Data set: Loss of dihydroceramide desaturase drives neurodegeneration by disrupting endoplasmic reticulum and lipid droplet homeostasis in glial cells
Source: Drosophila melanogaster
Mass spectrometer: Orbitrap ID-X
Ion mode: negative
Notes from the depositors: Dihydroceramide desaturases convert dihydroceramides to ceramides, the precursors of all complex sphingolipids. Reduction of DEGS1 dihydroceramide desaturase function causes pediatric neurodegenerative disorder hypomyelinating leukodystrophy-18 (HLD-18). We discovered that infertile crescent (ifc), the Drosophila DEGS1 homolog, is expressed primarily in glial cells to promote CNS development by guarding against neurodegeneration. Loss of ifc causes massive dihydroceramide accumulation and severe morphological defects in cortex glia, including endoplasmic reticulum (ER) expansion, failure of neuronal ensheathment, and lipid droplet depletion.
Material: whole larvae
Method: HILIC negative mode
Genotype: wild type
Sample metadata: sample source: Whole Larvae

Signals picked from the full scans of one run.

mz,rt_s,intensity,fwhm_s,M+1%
99.020,45,9.5e4,38,-
103.040,45,7.0e4,7,-
130.087,45,6.9e4,8,-
119.025,45,6.9e4,6,-
115.076,45,6.8e4,7,-
95.980,45,6.4e4,12,-
671.449,45,6.2e4,2,70
141.021,45,5.5e4,2,-
90.010,45,5.3e4,30,-
157.052,45,5.1e4,6,-
592.365,45,5.0e4,3,72
89.024,45,4.9e4,8,-
114.936,45,4.5e4,5,-
107.025,45,4.2e4,13,-
113.036,45,4.0e4,41,-
138.031,45,3.8e4,40,-
106.041,45,3.2e4,41,-
710.471,45,3.1e4,6,56
899.507,45,3.1e4,2,29
186.114,45,2.8e4,7,-
130.041,45,2.7e4,11,-
237.125,45,2.5e4,7,-
871.476,45,2.5e4,4,60
132.020,45,2.4e4,12,-
134.895,45,2.4e4,5,-
923.509,45,2.3e4,4,38
135.045,45,2.3e4,23,-
116.934,45,2.2e4,39,-
114.020,45,2.1e4,40,-
112.004,45,2.0e4,36,-
540.836,45,2.0e4,2,-
148.040,45,2.0e4,14,-
96.009,45,1.9e4,35,-
133.041,45,1.9e4,38,-
565.342,45,1.9e4,2,87
117.019,45,1.8e4,40,-
147.030,45,1.8e4,11,-
460.242,45,1.7e4,4,59
925.523,45,1.6e4,3,-
171.068,45,1.6e4,6,-
102.056,45,1.6e4,35,-
442.241,45,1.6e4,3,-
142.041,45,1.4e4,13,-
683.449,45,1.3e4,3,70
129.039,45,1.2e4,12,-
553.342,46,1.8e5,3,51
697.464,46,6.7e4,3,56
684.456,46,4.7e4,4,122
583.368,46,3.6e4,3,41
172.063,46,3.3e4,16,-
159.031,46,3.1e4,4,-
897.492,46,3.1e4,3,58
578.349,46,2.5e4,2,84
158.036,46,1.8e4,6,-
169.098,46,1.7e4,23,-
181.052,46,1.7e4,7,-
447.234,46,1.6e4,4,59
696.455,46,1.5e4,4,110
142.051,46,1.4e4,7,-
85.030,46,1.4e4,40,-
122.036,46,1.3e4,15,-
190.074,46,1.2e4,4,-
772.522,46,6.0e4,3,65
555.337,46,6.0e4,5,-
121.041,46,5.0e4,14,-
123.902,46,1.5e4,8,-
164.072,46,1.4e4,15,-
280.265,46,1.4e4,4,-
612.403,46,1.3e4,3,-
425.258,47,1.6e4,3,-
76.970,47,1.3e5,7,-
137.941,47,7.8e4,6,-
74.025,47,4.7e4,8,-
130.931,47,3.3e4,29,-
111.020,47,3.3e4,39,-
87.009,47,2.1e4,30,-
118.041,47,1.8e4,12,-
355.321,47,1.8e4,2,-
255.088,47,1.8e4,3,-
109.041,47,1.6e4,40,-
144.111,47,1.3e4,12,-
127.051,47,1.2e4,6,-
771.519,47,1.4e5,4,37
83.025,47,1.2e5,3,-
239.068,47,1.1e5,4,-
691.456,47,1.0e5,4,45
337.205,47,9.2e4,3,21
327.290,47,7.1e4,4,-
323.189,47,6.6e4,3,-
351.220,47,6.5e4,4,-
527.306,47,6.2e4,4,32
114.056,47,6.2e4,6,-
473.283,47,6.1e4,4,33
769.502,47,5.7e4,4,71
321.210,47,5.7e4,3,-
251.133,47,5.3e4,3,-
112.986,47,5.3e4,3,-
129.092,47,4.4e4,25,-
611.400,47,4.0e4,4,-
155.002,47,3.7e4,16,-
741.472,47,3.7e4,5,-
381.231,47,3.5e4,3,-
353.200,47,3.2e4,3,-
82.030,47,2.6e4,28,-
134.047,47,2.6e4,41,-
295.158,47,2.3e4,3,-
556.340,47,2.2e4,3,-
74.991,47,1.8e4,5,-
653.303,47,1.6e4,2,-
79.944,47,1.1e4,2,-
199.171,48,1.8e5,1,-
297.153,48,1.3e5,3,22
248.080,48,1.1e5,6,-
309.174,48,9.8e4,6,19
374.270,48,7.2e4,3,27
773.537,48,6.8e4,4,-
299.259,48,5.9e4,4,-
436.237,48,3.7e4,5,-
358.241,48,3.2e4,2,-
330.210,48,2.9e4,3,-
328.195,48,2.3e4,2,-
326.270,48,2.0e4,1,-
125.036,48,1.9e4,2,-
137.036,48,1.9e4,7,-
202.084,48,1.2e5,2,-
271.228,48,7.8e4,5,-
390.265,48,5.9e4,3,-
809.513,48,3.2e4,2,-
118.051,48,3.1e4,19,-
447.134,48,3.0e4,3,-
280.952,48,2.7e4,3,-
483.272,48,2.1e4,2,-
129.031,48,1.8e4,12,-
92.615,48,1.7e4,2,-
134.061,48,1.6e4,7,-
99.020,49,1.0e5,22,-
836.530,49,3.8e4,4,-
719.490,49,1.6e5,4,72
746.509,50,1.2e5,2,-
339.326,50,1.0e5,5,-
237.186,50,8.3e4,6,-
201.070,50,8.2e4,2,-
748.524,50,6.6e4,3,-
412.308,50,5.9e4,3,-
862.554,50,5.2e4,3,-
267.233,50,1.6e5,6,-
229.206,50,1.5e5,6,-
236.105,50,1.5e5,3,-
743.491,50,1.4e5,2,-
311.295,50,1.3e5,6,-
829.490,50,1.2e5,7,56
239.129,50,1.0e5,3,-
221.155,50,1.0e5,4,-
756.482,50,9.4e4,3,-
353.244,50,8.4e4,3,-
338.315,50,8.1e4,3,-
367.358,50,4.8e4,2,-
312.218,50,4.6e4,3,-
309.280,50,4.6e4,4,-
269.213,50,1.0e5,5,-
771.522,50,8.9e4,4,-
730.467,50,6.0e4,2,-
251.202,51,1.5e5,5,-
384.275,51,1.4e5,5,-
195.139,51,8.9e4,3,-
392.760,51,5.0e4,6,-
201.071,51,1.5e5,5,-
202.053,51,1.4e5,3,-
205.650,51,8.6e4,3,-
378.745,51,7.7e4,3,-
784.516,52,1.7e5,4,-
184.626,52,1.2e5,5,-
285.271,52,8.0e4,3,-
187.134,52,7.4e4,7,-
172.143,52,7.1e4,8,-
186.041,52,1.7e5,5,-
294.207,52,1.0e5,5,-
683.451,52,9.4e4,2,-
297.243,52,9.0e4,6,-
370.259,52,7.4e4,5,-
185.119,52,6.0e4,6,-
408.275,52,6.0e4,6,-
360.229,52,4.1e4,7,-
254.104,53,1.7e5,4,-
242.221,53,1.6e5,6,-
183.619,53,1.3e5,4,-
695.451,53,1.3e5,3,-
177.115,53,1.1e5,3,-
112.052,53,1.1e5,38,-
102.056,53,1.0e5,3,-
88.558,53,7.9e4,3,-
88.557,53,6.9e4,4,-
290.117,53,5.9e4,5,-
697.465,53,1.1e5,3,-
785.514,53,6.2e4,2,-
144.111,53,1.2e5,5,-
858.526,53,1.0e5,4,-
334.213,53,9.6e4,6,-
155.108,53,6.6e4,5,-
259.192,54,6.8e4,4,-
